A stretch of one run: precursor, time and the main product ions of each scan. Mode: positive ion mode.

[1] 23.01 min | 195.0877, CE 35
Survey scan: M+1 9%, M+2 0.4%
	138.1042: 37
	139.0544: 100
	155.0329: 100
	172.9029: 4
	178.0656: 11
	179.1732: 6

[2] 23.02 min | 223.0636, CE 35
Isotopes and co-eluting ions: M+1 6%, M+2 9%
	182.9595: 8
	207.0651: 100
	208.0753: 20
	209.0921: 10

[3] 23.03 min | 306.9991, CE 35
	265.8872: 100

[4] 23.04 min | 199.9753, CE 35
	158.9833: 100

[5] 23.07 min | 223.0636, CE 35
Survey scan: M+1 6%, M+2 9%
	182.9573: 9
	207.1012: 100
	208.1457: 20
	209.0815: 11

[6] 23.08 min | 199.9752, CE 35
	74.0819: 7
	158.9931: 100

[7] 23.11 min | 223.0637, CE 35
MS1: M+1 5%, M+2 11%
	183.0220: 9
	207.0657: 100
	208.1131: 22
	209.0769: 10

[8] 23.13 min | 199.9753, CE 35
	74.0984: 7
	158.9948: 100

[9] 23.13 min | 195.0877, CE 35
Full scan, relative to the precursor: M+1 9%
	138.0761: 35
	139.1385: 100
	151.0502: 4
	155.0567: 98
	178.1318: 7
	179.1866: 5

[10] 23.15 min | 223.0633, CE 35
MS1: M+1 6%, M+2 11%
	182.9818: 8
	207.0694: 100
	208.0662: 19
	209.0436: 11

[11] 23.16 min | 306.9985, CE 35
	265.9111: 100

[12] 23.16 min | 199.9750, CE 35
	158.9484: 100

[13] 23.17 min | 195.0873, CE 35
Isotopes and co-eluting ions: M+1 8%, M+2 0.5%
	136.1826: 5
	138.1785: 39
	139.0876: 100
	152.0916: 4
	155.0609: 96
	179.0850: 5

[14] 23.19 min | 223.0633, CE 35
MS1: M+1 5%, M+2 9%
	183.0272: 8
	207.0513: 100
	208.1411: 20
	209.0758: 10

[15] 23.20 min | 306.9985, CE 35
	265.8693: 100

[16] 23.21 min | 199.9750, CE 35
	158.9424: 100

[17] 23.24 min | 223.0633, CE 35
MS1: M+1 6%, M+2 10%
	182.9486: 9
	207.0882: 100
	208.0832: 20
	209.0388: 12

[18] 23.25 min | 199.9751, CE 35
	74.0757: 8
	158.9488: 100

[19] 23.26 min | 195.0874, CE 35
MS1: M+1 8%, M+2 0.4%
	138.0894: 36
	139.1687: 100
	152.1532: 5
	154.9385: 89
	178.0116: 7
	179.1803: 7

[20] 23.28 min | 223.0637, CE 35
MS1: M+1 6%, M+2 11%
	182.9293: 7
	207.1268: 100
	208.0984: 18
	209.0334: 11

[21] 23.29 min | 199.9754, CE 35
	74.1093: 7
	158.9135: 100

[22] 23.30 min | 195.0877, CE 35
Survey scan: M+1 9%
	138.0962: 39
	139.1062: 97
	155.0743: 100
	178.1026: 6
	179.1077: 6

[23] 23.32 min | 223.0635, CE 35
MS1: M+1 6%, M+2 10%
	182.9566: 8
	207.0871: 100
	208.1008: 18
	209.0959: 10

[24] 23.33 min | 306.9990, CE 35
	265.8996: 100

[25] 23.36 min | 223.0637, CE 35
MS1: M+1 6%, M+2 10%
	182.9420: 8
	207.1125: 100
	208.0957: 19
	209.0446: 12

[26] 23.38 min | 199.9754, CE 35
	74.0493: 8
	158.9741: 100
	176.8887: 4

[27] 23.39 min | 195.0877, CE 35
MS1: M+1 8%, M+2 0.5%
	138.1212: 32
	139.1697: 100
	155.1554: 93
	173.0005: 7
	178.1495: 8
	179.1758: 7

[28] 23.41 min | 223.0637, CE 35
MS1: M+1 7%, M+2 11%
	183.0997: 7
	207.0931: 100
	208.0774: 20
	209.0242: 11

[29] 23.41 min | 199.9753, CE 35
	74.1669: 8
	158.9994: 100

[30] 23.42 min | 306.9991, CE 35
	265.9091: 100
	283.7639: 8
	289.1611: 4

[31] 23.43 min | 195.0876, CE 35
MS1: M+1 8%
	138.0980: 33
	139.0973: 100
	152.1470: 7
	154.9884: 92
	178.0795: 6
	179.1467: 6

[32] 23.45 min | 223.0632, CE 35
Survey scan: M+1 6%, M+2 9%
	182.8990: 8
	207.1013: 100
	208.1207: 18
	209.0490: 11

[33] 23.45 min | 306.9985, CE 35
	265.8830: 100

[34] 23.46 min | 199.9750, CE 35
	74.0528: 8
	158.9142: 100

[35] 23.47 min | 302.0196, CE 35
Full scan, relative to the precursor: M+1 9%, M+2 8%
	260.8233: 100
	278.2861: 7
	278.9115: 20

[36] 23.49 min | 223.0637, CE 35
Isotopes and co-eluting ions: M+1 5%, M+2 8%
	183.0314: 8
	207.0880: 100
	208.0903: 21
	209.0560: 12

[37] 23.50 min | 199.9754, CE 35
	158.9500: 100

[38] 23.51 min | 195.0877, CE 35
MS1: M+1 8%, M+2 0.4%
	138.0457: 35
	139.1090: 100
	155.0056: 91
	178.0053: 8
	179.1306: 6

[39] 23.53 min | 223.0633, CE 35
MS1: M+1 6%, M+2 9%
	182.9996: 9
	207.0743: 100
	208.0752: 21
	209.0712: 12

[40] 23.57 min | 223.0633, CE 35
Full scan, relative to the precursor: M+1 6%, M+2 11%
	183.0998: 7
	207.0683: 100
	208.1365: 21
	209.0785: 10

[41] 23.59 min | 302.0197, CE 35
	260.7976: 100
	278.7916: 26

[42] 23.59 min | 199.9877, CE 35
	74.0991: 6
	158.9892: 100

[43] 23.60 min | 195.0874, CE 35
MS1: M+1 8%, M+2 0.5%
	138.0509: 30
	139.1382: 100
	154.9641: 92
	172.9359: 5
	178.1705: 7
	179.2180: 5

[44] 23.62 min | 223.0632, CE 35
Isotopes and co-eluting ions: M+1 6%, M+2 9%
	183.0351: 7
	207.0592: 100
	208.1244: 20
	209.1095: 12

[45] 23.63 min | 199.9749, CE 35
	74.0791: 7
	158.9967: 100

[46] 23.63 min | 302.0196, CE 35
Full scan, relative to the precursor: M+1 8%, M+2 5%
	260.2664: 12
	260.8890: 100

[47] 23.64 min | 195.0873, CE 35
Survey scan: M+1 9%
	138.0895: 36
	139.0564: 91
	154.9638: 100
	178.2031: 9

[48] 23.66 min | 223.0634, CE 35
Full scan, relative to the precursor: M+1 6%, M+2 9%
	182.9544: 7
	207.1293: 100
	208.1086: 19
	209.0298: 11

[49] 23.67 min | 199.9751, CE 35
	74.1677: 8
	158.9084: 100

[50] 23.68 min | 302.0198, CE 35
	260.7984: 100
	278.7294: 31

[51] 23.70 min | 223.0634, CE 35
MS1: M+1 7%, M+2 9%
	183.0335: 7
	207.0661: 100
	208.0865: 20
	209.0856: 11

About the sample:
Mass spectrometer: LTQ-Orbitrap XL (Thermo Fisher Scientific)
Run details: blank injection
Study: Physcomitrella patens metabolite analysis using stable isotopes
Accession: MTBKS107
